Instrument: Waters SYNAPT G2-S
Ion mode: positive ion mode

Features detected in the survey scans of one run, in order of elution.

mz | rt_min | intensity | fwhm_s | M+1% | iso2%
203.940 | 1.30 | 1.4e2 | 58 | - | -
195.930 | 1.30 | 1.0e2 | 12 | - | -
155.154 | 1.32 | 2.0e2 | 30 | - | -
281.051 | 1.32 | 1.8e2 | 34 | - | -
277.875 | 1.32 | 1.2e2 | 8 | - | -
191.143 | 1.32 | 1.2e2 | 66 | - | -
309.932 | 1.32 | 1.1e2 | 11 | - | -
298.877 | 1.32 | 1.0e2 | 17 | - | -
262.862 | 1.34 | 1.5e2 | 16 | - | -
393.220 | 1.34 | 1.3e2 | 15 | - | -
276.908 | 1.37 | 2.2e2 | 21 | - | -
232.943 | 1.37 | 1.8e2 | 12 | - | -
228.896 | 1.37 | 1.5e2 | 34 | - | -
221.163 | 1.37 | 1.3e2 | 16 | - | -
172.976 | 1.37 | 1.2e2 | 6 | - | -
195.934 | 1.37 | 1.2e2 | 5 | - | -
223.912 | 1.37 | 1.2e2 | 18 | - | -
285.875 | 1.37 | 1.1e2 | 19 | - | -
124.956 | 1.37 | 9.6e1 | 15 | - | -
199.943 | 1.37 | 9.5e1 | 10 | - | -
288.926 | 1.38 | 1.6e2 | 43 | - | -
247.892 | 1.38 | 1.4e2 | 28 | - | -
212.015 | 1.38 | 1.3e2 | 10 | - | -
245.078 | 1.38 | 1.3e2 | 15 | - | -
264.874 | 1.38 | 1.3e2 | 14 | - | -
119.088 | 1.38 | 1.2e2 | 21 | - | -
244.866 | 1.38 | 9.5e1 | 9 | - | -
172.941 | 1.40 | 1.2e2 | 13 | - | -
380.221 | 1.40 | 1.0e2 | 7 | - | -
194.941 | 1.40 | 1.0e2 | 17 | - | -
130.159 | 1.42 | 3.7e2 | 5 | - | -
299.294 | 1.42 | 1.5e2 | 22 | - | -
237.940 | 1.42 | 1.2e2 | 13 | - | -
170.914 | 1.42 | 1.1e2 | 35 | - | -
217.943 | 1.42 | 9.8e1 | 10 | - | -
188.988 | 1.43 | 4.6e2 | 145 | - | -
160.965 | 1.43 | 1.7e2 | 19 | - | -
254.864 | 1.43 | 1.2e2 | 8 | - | -
304.905 | 1.43 | 1.1e2 | 9 | - | -
174.934 | 1.43 | 1.1e2 | 17 | - | -
217.858 | 1.43 | 1.1e2 | 11 | - | -
141.071 | 1.43 | 1.0e2 | 11 | - | -
174.985 | 1.45 | 3.3e2 | 51 | - | -
256.901 | 1.45 | 1.3e2 | 6 | - | -
181.933 | 1.45 | 1.2e2 | 44 | - | -
226.875 | 1.45 | 1.2e2 | 10 | - | -
232.910 | 1.45 | 1.1e2 | 17 | - | -
242.882 | 1.45 | 1.1e2 | 7 | - | -
276.898 | 1.47 | 2.1e2 | 36 | - | -
298.880 | 1.47 | 1.5e2 | 25 | - | -
185.927 | 1.47 | 1.3e2 | 27 | - | -
214.894 | 1.47 | 1.0e2 | 9 | - | -
269.919 | 1.48 | 1.9e2 | 36 | - | -
281.096 | 1.48 | 1.5e2 | 9 | - | -
334.873 | 1.48 | 1.3e2 | 55 | - | -
173.930 | 1.48 | 1.3e2 | 9 | - | -
291.864 | 1.48 | 1.1e2 | 23 | - | -
126.969 | 1.48 | 1.0e2 | 22 | - | -
284.894 | 1.51 | 2.2e2 | 25 | - | -
144.994 | 1.51 | 1.7e2 | 12 | - | -
195.121 | 1.51 | 1.3e2 | 29 | - | -
184.926 | 1.51 | 1.2e2 | 9 | - | -
131.084 | 1.51 | 1.2e2 | 26 | - | -
143.960 | 1.51 | 1.1e2 | 9 | - | -
158.964 | 1.53 | 1.0e2 | 10 | - | -
309.203 | 1.55 | 1.8e2 | 57 | - | -
270.889 | 1.55 | 1.5e2 | 13 | - | -
102.949 | 1.55 | 1.1e2 | 9 | - | -
232.893 | 1.55 | 1.0e2 | 8 | - | -
173.078 | 1.56 | 8.9e2 | 6 | 11 | -
290.920 | 1.56 | 1.1e2 | 15 | - | -
242.885 | 1.56 | 1.0e2 | 13 | - | -
228.896 | 1.56 | 1.0e2 | 11 | - | -
217.960 | 1.56 | 9.8e1 | 6 | - | -
174.972 | 1.58 | 4.9e2 | 318 | - | -
298.880 | 1.58 | 1.5e2 | 25 | - | -
129.139 | 1.58 | 9.7e1 | 5 | - | -
163.001 | 1.58 | 9.6e1 | 10 | - | -
124.957 | 1.60 | 1.2e2 | 14 | - | -
285.279 | 1.60 | 1.1e2 | 17 | - | -
217.860 | 1.61 | 1.3e2 | 7 | - | -
125.987 | 1.61 | 1.0e2 | 9 | - | -
295.838 | 1.61 | 9.5e1 | 7 | - | -
282.221 | 1.63 | 1.5e2 | 34 | - | -
212.964 | 1.63 | 1.5e2 | 15 | - | -
282.908 | 1.63 | 1.5e2 | 17 | - | -
138.973 | 1.63 | 1.2e2 | 17 | - | -
132.977 | 1.63 | 1.1e2 | 15 | - | -
168.954 | 1.63 | 1.1e2 | 18 | - | -
294.918 | 1.63 | 1.0e2 | 22 | - | -
209.928 | 1.66 | 2.0e2 | 24 | - | -
172.977 | 1.66 | 1.6e2 | 22 | - | -
160.917 | 1.66 | 1.5e2 | 38 | - | -
132.004 | 1.66 | 1.4e2 | 18 | - | -
194.933 | 1.68 | 1.5e2 | 17 | - | -
141.071 | 1.68 | 1.4e2 | 63 | - | -
393.219 | 1.68 | 1.0e2 | 47 | - | -
173.930 | 1.69 | 1.6e2 | 34 | - | -
125.964 | 1.69 | 1.3e2 | 13 | - | -
264.871 | 1.71 | 1.5e2 | 8 | - | -
287.890 | 1.71 | 1.4e2 | 9 | - | -
372.809 | 1.71 | 1.4e2 | 8 | - | -
210.951 | 1.71 | 1.3e2 | 30 | - | -
230.958 | 1.71 | 1.3e2 | 10 | - | -
158.964 | 1.71 | 1.2e2 | 5 | - | -
258.150 | 1.71 | 1.2e2 | 39 | - | -
102.949 | 1.71 | 9.7e1 | 21 | - | -
144.997 | 1.73 | 1.9e2 | 60 | - | -
235.169 | 1.73 | 1.6e2 | 70 | - | -
224.928 | 1.73 | 1.4e2 | 15 | - | -
278.835 | 1.73 | 1.4e2 | 25 | - | -
181.935 | 1.73 | 1.0e2 | 8 | - | -
206.928 | 1.73 | 1.0e2 | 13 | - | -
154.968 | 1.74 | 1.5e2 | 33 | - | -
313.905 | 1.74 | 1.2e2 | 53 | - | -
256.895 | 1.74 | 1.2e2 | 21 | - | -
175.920 | 1.74 | 1.1e2 | 20 | - | -
208.957 | 1.74 | 1.1e2 | 18 | - | -
195.966 | 1.74 | 1.1e2 | 15 | - | -
220.876 | 1.74 | 9.6e1 | 9 | - | -
220.180 | 1.76 | 1.3e2 | 28 | - | -
161.463 | 1.76 | 1.1e2 | 15 | - | -
142.961 | 1.78 | 1.9e2 | 48 | - | -
189.043 | 1.78 | 1.8e2 | 5 | - | -
140.967 | 1.78 | 1.3e2 | 9 | - | -
199.945 | 1.78 | 1.3e2 | 15 | - | -
106.992 | 1.78 | 1.1e2 | 11 | - | -
271.893 | 1.78 | 1.1e2 | 10 | - | -
156.077 | 1.81 | 1.5e2 | 13 | - | -
290.073 | 1.81 | 1.2e2 | 11 | - | -
264.874 | 1.81 | 1.2e2 | 16 | - | -
185.923 | 1.81 | 1.2e2 | 11 | - | -
128.986 | 1.81 | 1.1e2 | 9 | - | -
264.899 | 1.81 | 1.0e2 | 9 | - | -
268.922 | 1.81 | 1.0e2 | 7 | - | -
250.956 | 1.81 | 9.7e1 | 10 | - | -
211.940 | 1.82 | 3.4e2 | 36 | - | -
309.936 | 1.82 | 2.1e2 | 30 | - | -
132.004 | 1.82 | 1.6e2 | 21 | - | -
191.918 | 1.82 | 1.6e2 | 38 | - | -
302.859 | 1.82 | 1.4e2 | 7 | - | -
248.967 | 1.82 | 1.2e2 | 44 | - | -
180.067 | 1.82 | 1.1e2 | 11 | - | -
210.903 | 1.82 | 1.1e2 | 13 | - | -
226.923 | 1.82 | 9.8e1 | 8 | - | -
174.901 | 1.84 | 1.4e2 | 50 | - | -
380.225 | 1.84 | 1.3e2 | 26 | - | -
274.879 | 1.84 | 1.2e2 | 28 | - | -
213.159 | 1.84 | 1.0e2 | 9 | - | -
172.984 | 1.84 | 9.6e1 | 14 | - | -
190.996 | 1.86 | 1.4e2 | 13 | - | -
256.895 | 1.86 | 1.2e2 | 21 | - | -
108.958 | 1.86 | 1.1e2 | 9 | - | -
117.959 | 1.86 | 1.0e2 | 11 | - | -
162.937 | 1.87 | 2.2e2 | 22 | - | -
270.918 | 1.87 | 2.0e2 | 28 | - | -
232.945 | 1.87 | 1.6e2 | 21 | - | -
112.052 | 1.87 | 1.4e2 | 97 | - | -
298.881 | 1.87 | 1.3e2 | 38 | - | -
236.879 | 1.87 | 1.1e2 | 10 | - | -
352.193 | 1.89 | 2.4e2 | 22 | - | -
268.913 | 1.89 | 1.6e2 | 10 | - | -
260.890 | 1.89 | 1.1e2 | 29 | - | -
233.076 | 1.89 | 9.8e1 | 7 | - | -
198.985 | 1.91 | 1.6e2 | 21 | - | -
269.919 | 1.91 | 1.6e2 | 10 | - | -
140.952 | 1.91 | 1.3e2 | 9 | - | -
230.956 | 1.91 | 1.0e2 | 28 | - | -
200.183 | 1.92 | 1.2e2 | 9 | - | -
232.929 | 1.92 | 1.1e2 | 10 | - | -
273.888 | 1.92 | 9.7e1 | 10 | - | -
212.965 | 1.95 | 1.5e2 | 35 | - | -
117.959 | 1.95 | 1.0e2 | 11 | - | -
185.115 | 1.95 | 9.5e1 | 6 | - | -
206.917 | 1.97 | 2.7e2 | 7 | - | -
118.968 | 1.97 | 2.7e2 | 6 | - | -
200.972 | 1.97 | 1.8e2 | 50 | - | -
234.933 | 1.97 | 1.8e2 | 18 | - | -
264.872 | 1.97 | 1.3e2 | 23 | - | -
277.873 | 1.97 | 1.2e2 | 16 | - | -
276.908 | 1.99 | 2.1e2 | 11 | - | -
209.927 | 1.99 | 1.6e2 | 13 | - | -
156.890 | 1.99 | 1.6e2 | 29 | - | -
275.886 | 1.99 | 1.4e2 | 21 | - | -
277.865 | 1.99 | 1.1e2 | 8 | - | -
318.053 | 1.99 | 1.1e2 | 58 | - | -
282.218 | 1.99 | 1.1e2 | 13 | - | -
284.894 | 2.00 | 2.4e2 | 9 | - | -
217.957 | 2.00 | 1.4e2 | 24 | - | -
271.906 | 2.00 | 1.0e2 | 8 | - | -
172.979 | 2.00 | 9.6e1 | 6 | - | -
247.943 | 2.02 | 1.8e2 | 59 | - | -
236.878 | 2.02 | 1.1e2 | 12 | - | -
218.936 | 2.02 | 1.1e2 | 9 | - | -
195.120 | 2.04 | 1.4e2 | 6 | - | -
186.937 | 2.04 | 1.4e2 | 10 | - | -
245.079 | 2.04 | 1.2e2 | 19 | - | -
218.868 | 2.05 | 2.5e2 | 42 | - | -
216.941 | 2.05 | 2.4e2 | 106 | - | -
210.951 | 2.05 | 2.2e2 | 7 | - | -
